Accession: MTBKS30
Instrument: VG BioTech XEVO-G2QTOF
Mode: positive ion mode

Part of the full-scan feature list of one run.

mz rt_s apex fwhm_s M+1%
94.045 597 1.8e2 3 -
142.123 598 4.9e2 4 -
182.962 598 2.1e2 4 -
477.237 598 3.6e2 5 -
283.266 598 1.5e2 4 -
457.318 598 1.5e2 2 -
422.274 598 3.4e2 3 -
456.309 598 2.5e2 2 -
116.067 598 1.9e2 2 -
190.956 598 1.6e2 3 -
439.274 600 2.7e2 5 -
281.244 600 1.4e2 4 -
381.078 600 2.0e2 6 -
440.293 600 1.3e2 2 -
435.256 600 1.5e2 4 -
255.235 600 1.4e2 3 -
110.020 601 2.8e2 3 -
186.975 601 2.3e2 2 -
477.248 601 1.9e2 1 -
91.505 601 1.9e2 1 -
422.272 601 2.9e2 2 -
456.315 601 1.4e2 2 -
141.982 602 1.8e2 4 -
132.530 602 1.6e2 2 -
190.956 602 1.6e2 2 -
128.104 602 1.5e2 3 -
195.995 602 1.3e2 2 -
139.991 602 3.4e2 3 -
421.268 602 3.3e2 1 -
532.322 602 1.5e2 1 -
381.083 602 1.5e2 1 -
176.092 602 1.5e2 3 -
148.060 603 2.4e2 3 -
138.053 603 1.4e2 1 -
255.230 603 2.1e2 2 -
130.050 603 3.4e2 5 -
131.534 603 3.2e2 3 -
279.165 603 2.9e2 3 -
224.161 603 1.6e2 2 -
102.035 603 1.5e2 1 -
492.386 603 1.4e2 2 -
279.161 603 3.3e2 5 -
140.994 603 1.9e2 3 -
148.056 603 1.5e2 3 -
510.390 604 1.3e2 2 -
163.040 604 2.4e2 6 -
139.988 604 5.1e2 11 -
508.394 604 4.3e2 2 -
283.263 604 1.8e2 2 -
147.931 604 1.5e2 1 -
156.995 604 1.5e2 2 -
522.350 605 6.1e2 1 -
491.375 605 4.1e2 5 -
508.410 605 3.9e2 3 -
536.423 605 3.4e2 2 -
116.072 605 1.3e2 4 -
184.986 605 8.0e2 10 -
284.911 605 1.9e2 4 -
101.070 605 1.5e2 2 -
522.357 605 7.1e2 3 -
537.430 605 2.2e2 1 -
169.086 605 2.6e2 4 -
536.447 605 1.3e2 2 -
90.505 606 6.2e2 16 -
529.327 606 5.9e2 3 -
317.111 606 2.2e2 2 -
276.051 606 1.5e2 3 -
91.505 606 3.2e2 4 -
223.984 606 2.5e2 3 -
147.078 606 1.7e2 3 -
492.379 606 1.6e2 2 -
111.521 606 5.8e2 14 -
205.084 606 2.2e2 3 -
224.164 606 1.6e2 1 -
251.137 607 2.0e2 1 -
547.334 607 1.8e2 2 -
147.929 607 1.4e2 2 -
536.439 607 2.3e2 4 -
509.388 607 1.9e2 1 -
128.105 607 1.4e2 2 -
148.062 607 2.9e2 4 -
158.959 607 1.4e2 1 -
509.375 607 1.6e2 3 -
186.984 608 3.9e2 10 -
91.502 608 3.6e2 2 -
158.988 608 1.4e2 4 -
251.144 608 1.7e2 3 -
511.403 608 1.6e2 2 -
195.993 608 1.6e2 2 -
130.051 610 3.7e2 5 -
525.231 610 1.3e2 3 -
131.530 610 1.8e2 4 -
85.076 610 1.6e2 4 -
104.108 610 1.5e2 6 -
110.022 610 1.3e2 1 -
110.019 611 2.8e2 3 -
121.064 611 1.9e2 5 -
224.164 611 1.7e2 5 -
279.230 611 1.8e2 4 -
99.512 611 1.4e2 1 -
